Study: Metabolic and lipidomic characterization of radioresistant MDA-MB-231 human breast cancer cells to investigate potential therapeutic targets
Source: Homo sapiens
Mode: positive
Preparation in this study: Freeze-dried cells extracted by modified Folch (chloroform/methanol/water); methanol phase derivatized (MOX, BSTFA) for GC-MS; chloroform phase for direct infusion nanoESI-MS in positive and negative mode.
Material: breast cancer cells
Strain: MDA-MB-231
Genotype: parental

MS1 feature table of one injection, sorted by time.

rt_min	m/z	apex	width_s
1.81	508.7	2.0e4	3
1.81	763.3	1.6e4	7
1.81	825.9	1.5e4	9
1.81	1168.3	2.1e4	5
1.81	814.9	2.1e4	21
1.81	833.7	1.9e4	3
1.81	584.8	1.9e4	2
1.81	504.5	1.8e4	4
1.81	1033.4	1.8e4	4
1.81	1037.0	1.7e4	11
1.81	633.0	1.7e4	10
1.81	1037.6	1.5e4	3
1.81	832.3	2.0e4	12
1.81	623.4	1.5e4	7
1.81	1009.6	2.6e4	5
1.81	607.6	2.4e4	11
1.81	798.4	1.8e4	9
1.81	796.5	1.7e4	8
1.81	1035.0	1.5e4	3
1.82	810.7	2.1e4	5
1.82	614.0	1.8e4	4
1.82	1169.4	1.7e4	8
1.82	1020.9	1.6e4	1
1.82	1042.3	1.6e4	2
1.82	720.0	2.0e4	1
1.82	1037.1	1.7e4	5
1.82	627.7	1.5e4	5
1.82	687.4	1.5e4	3
1.82	746.7	2.9e4	4
1.82	595.8	2.2e4	7
1.82	776.3	1.8e4	5
1.82	596.9	1.7e4	5
1.82	772.5	1.7e4	4
1.82	640.6	1.7e4	5
1.82	808.9	1.6e4	2
1.82	730.5	1.6e4	5
1.82	657.4	1.5e4	2
1.82	748.7	1.5e4	4
1.82	657.2	1.5e4	6
1.82	1009.1	2.7e4	4
1.82	895.8	2.2e4	17
1.82	985.1	1.9e4	5
1.82	836.4	1.6e4	6
1.82	642.9	1.8e4	4
1.82	815.2	1.6e4	2
1.82	704.3	1.6e4	7
1.82	480.6	1.5e4	9
1.82	591.7	1.5e4	3
1.83	610.5	2.9e4	1
1.83	808.5	2.4e4	5
1.83	797.4	1.9e4	1
1.83	812.3	1.8e4	1
1.83	598.8	1.7e4	1
1.83	747.8	1.6e4	1
1.83	733.5	3.0e4	4
1.83	818.0	2.9e4	8
1.83	805.0	2.5e4	9
1.83	684.1	2.3e4	4
1.83	774.8	2.1e4	5
1.83	794.4	1.9e4	4
1.83	585.3	1.9e4	5
1.83	824.3	1.9e4	7
1.83	639.0	1.8e4	1
1.83	813.5	1.8e4	7
1.83	770.6	1.8e4	1
1.83	590.8	1.7e4	7
1.83	735.5	1.6e4	8
1.83	784.0	1.6e4	1
1.83	563.2	3.0e4	11
1.83	799.0	2.7e4	7
1.83	627.3	2.5e4	6
1.83	592.4	2.4e4	4
1.83	805.4	2.3e4	2
1.83	776.5	1.9e4	5
1.83	1034.5	1.7e4	7
1.83	795.5	1.6e4	5
1.83	642.2	1.6e4	8
1.83	815.7	1.6e4	2
1.83	757.7	1.6e4	5
1.83	959.8	1.5e4	6
1.83	746.5	3.0e4	9
1.83	783.5	2.1e4	4
1.83	641.9	1.6e4	10
1.84	614.9	2.1e4	10
1.84	625.1	1.9e4	8
1.84	772.7	1.9e4	5
1.84	522.8	1.5e4	1
1.84	896.1	1.5e4	2
1.84	789.5	2.8e4	9
1.84	744.5	1.7e4	6
1.84	590.5	1.6e4	5
1.84	564.8	1.6e4	5
1.84	816.8	2.8e4	12
1.84	612.7	2.1e4	13
1.84	796.1	1.8e4	2
1.84	984.5	1.6e4	2
1.84	798.7	2.0e4	2
1.84	706.5	1.9e4	6
1.84	809.4	1.8e4	2
1.84	944.0	1.5e4	7
1.84	532.1	2.4e4	6
1.84	641.3	2.0e4	9
1.85	718.5	2.3e4	9
1.85	804.5	3.0e4	1
1.85	522.2	1.7e4	4
1.85	834.4	1.6e4	1
1.85	1036.6	1.6e4	2
1.85	578.7	3.1e4	9
1.85	508.6	2.7e4	4
1.85	733.2	1.9e4	1
1.85	750.4	1.5e4	2
1.85	747.6	2.3e4	13
1.85	595.6	1.5e4	2
1.85	782.3	2.3e4	5
1.85	896.7	1.7e4	7
1.85	684.9	1.5e4	1
1.85	628.0	1.5e4	3
1.86	897.1	1.9e4	1
1.86	763.5	1.6e4	3
1.86	576.1	2.0e4	7
1.86	1168.4	1.7e4	7
1.86	680.0	1.7e4	7
1.86	821.7	1.6e4	1
1.86	735.6	1.9e4	2
1.86	577.7	1.8e4	2
1.86	531.8	1.5e4	1
1.86	834.0	2.0e4	5
1.86	799.7	1.7e4	2
1.86	640.6	1.7e4	4
1.86	1008.6	1.6e4	2
1.86	1072.7	1.5e4	2
1.86	821.1	1.9e4	4
1.86	579.3	1.9e4	1
1.86	795.6	1.5e4	11
1.87	627.0	2.2e4	4
1.87	593.6	2.0e4	1
1.87	614.3	1.6e4	3
1.87	826.9	1.5e4	2
1.87	730.5	1.5e4	7
1.87	609.2	2.4e4	5
1.87	748.3	1.9e4	3
1.87	1009.9	1.8e4	1
1.87	985.4	1.8e4	9
1.87	563.1	3.1e4	8
1.87	784.6	2.4e4	1
1.87	805.3	1.9e4	2
1.87	1040.4	1.8e4	5
1.87	748.8	1.5e4	3
1.87	578.5	3.0e4	3
1.87	718.5	2.0e4	2
1.87	562.6	1.8e4	2
1.87	796.7	1.6e4	3
1.87	616.8	1.5e4	7
1.88	744.5	1.7e4	7
1.88	825.3	1.5e4	2
1.88	835.5	2.0e4	3
1.88	747.6	1.8e4	5
1.88	792.2	1.6e4	2
1.88	622.4	1.5e4	6
1.88	627.6	1.5e4	2
1.88	523.3	1.5e4	1
1.88	593.0	2.6e4	1
1.88	733.5	2.4e4	7
1.88	834.9	1.8e4	3
1.88	607.2	1.5e4	2
1.88	578.0	2.3e4	4
1.88	782.8	2.1e4	4
1.88	896.1	2.0e4	1
1.88	607.8	1.9e4	4
1.88	575.9	1.6e4	8
1.88	828.6	1.5e4	4
1.89	784.5	2.8e4	3
1.89	823.2	2.0e4	6
1.89	615.3	1.7e4	2
1.89	642.9	1.7e4	8
1.89	776.5	1.5e4	3
1.89	1129.7	1.5e4	2
1.89	598.6	1.5e4	1
1.89	612.2	2.5e4	5
1.89	613.1	2.3e4	7
1.89	733.7	2.2e4	1
1.89	649.1	1.6e4	5
1.89	794.7	1.5e4	4
1.89	680.1	1.5e4	3
1.89	944.1	2.1e4	2
1.89	504.6	1.8e4	6
1.89	622.4	1.6e4	1
1.89	614.6	1.6e4	7
1.89	703.4	2.0e4	8
1.90	986.1	1.7e4	3
1.90	734.8	2.4e4	2
1.90	622.8	1.9e4	2
1.90	623.0	1.9e4	5
1.90	684.1	1.9e4	8
1.90	598.1	1.7e4	6
1.90	1037.2	1.6e4	6
1.90	578.2	2.3e4	4
1.90	785.1	2.3e4	4
1.90	706.8	1.5e4	2
1.90	759.9	3.1e4	2
1.90	763.8	1.6e4	2
1.90	823.5	1.5e4	3
1.90	820.7	2.6e4	6
1.90	624.6	1.7e4	3
1.91	1043.9	1.7e4	11
1.91	797.9	1.6e4	2
1.91	960.0	1.6e4	1
1.91	833.8	1.6e4	2
1.91	734.6	2.6e4	6
1.91	825.2	1.5e4	13
1.91	626.9	2.2e4	2
1.91	1033.3	1.5e4	2
1.92	563.8	1.8e4	1
1.92	626.2	1.8e4	4
1.92	706.5	2.7e4	3
1.92	585.1	2.5e4	5
1.92	810.3	2.4e4	4
1.92	774.8	2.0e4	1
1.92	617.2	1.9e4	1
1.92	1168.3	1.5e4	6
1.92	815.1	2.0e4	6
1.92	797.0	1.8e4	5
1.92	1034.6	1.7e4	3
1.92	504.6	1.6e4	3
1.92	719.2	1.5e4	1
1.92	827.6	1.5e4	4
1.92	749.4	1.5e4	3
1.92	591.7	2.1e4	3
1.92	598.6	1.9e4	5
1.92	783.2	1.6e4	3
1.92	1028.2	1.6e4	2
1.92	825.1	1.6e4	1
1.92	777.1	1.5e4	7
1.92	595.7	2.3e4	3
1.92	508.7	2.3e4	5
1.92	521.8	1.5e4	2
1.93	576.6	2.1e4	5
1.93	1044.2	1.8e4	4
1.93	607.5	1.8e4	3
1.93	823.5	1.7e4	4
1.93	826.6	1.6e4	4
1.93	746.5	2.9e4	5
1.93	704.5	2.2e4	8
1.93	768.4	2.2e4	4
1.93	623.2	1.6e4	2
1.93	770.7	1.5e4	1
1.93	828.5	1.5e4	3
1.93	595.3	3.0e4	4
1.93	785.9	3.0e4	2
1.93	823.9	2.8e4	3
1.93	985.0	2.0e4	1
1.93	834.9	1.6e4	4
1.93	808.1	1.6e4	1
1.93	613.1	2.2e4	3
1.93	796.5	1.7e4	4
1.93	1008.4	1.7e4	3
1.93	894.9	1.6e4	5
1.93	984.5	1.5e4	3
1.93	537.0	1.5e4	4
1.94	522.8	1.8e4	7
1.94	590.4	1.5e4	4
1.94	833.9	2.4e4	3
1.94	896.2	1.9e4	2
1.94	633.0	1.8e4	3
1.94	596.0	1.7e4	4
1.94	1040.8	1.6e4	2
1.94	816.4	2.3e4	5
1.94	1169.3	2.0e4	4
1.94	828.8	1.7e4	3
1.95	818.2	2.9e4	1
1.95	1014.0	2.2e4	4
1.95	685.2	1.7e4	7
1.95	590.5	1.5e4	2
1.95	734.7	2.9e4	1
1.95	639.1	1.8e4	8
1.95	796.0	1.8e4	2
1.95	944.1	1.7e4	1
1.95	609.6	2.4e4	2
1.95	750.4	2.2e4	2
1.95	768.8	1.6e4	2
1.95	535.2	1.6e4	1
1.95	1044.7	1.5e4	2
1.95	1033.9	1.5e4	2
1.95	795.3	2.1e4	1
1.95	612.1	2.0e4	4
1.95	770.5	1.8e4	3
1.95	721.6	1.6e4	5
1.95	467.1	1.6e4	2
1.95	807.3	1.7e4	7
1.95	579.7	1.6e4	6
1.96	611.5	2.6e4	6
1.96	798.4	2.2e4	2
1.96	599.9	1.9e4	1
1.96	894.3	1.7e4	1
1.96	1039.4	1.6e4	3
1.96	640.9	1.6e4	3
1.96	1085.8	1.8e4	3
1.96	625.3	1.7e4	1
1.96	805.5	1.9e4	5
1.96	1054.2	1.5e4	1
1.96	831.7	1.9e4	1
1.96	782.6	2.7e4	2
1.96	1035.8	1.6e4	1
1.97	592.1	2.1e4	2
1.97	769.4	1.7e4	5
1.97	564.3	1.8e4	6
1.97	835.4	1.6e4	2
1.97	944.2	1.5e4	1
1.97	718.2	1.5e4	4
1.97	744.4	2.3e4	5
1.97	532.4	2.1e4	2
1.97	794.4	1.9e4	8
1.97	793.3	1.7e4	2
1.97	1156.1	1.5e4	3
1.97	850.9	1.5e4	1
1.98	775.8	1.9e4	5
1.98	986.5	1.5e4	2
1.98	702.3	1.7e4	2
1.98	776.8	1.8e4	1
1.99	1036.6	1.6e4	6
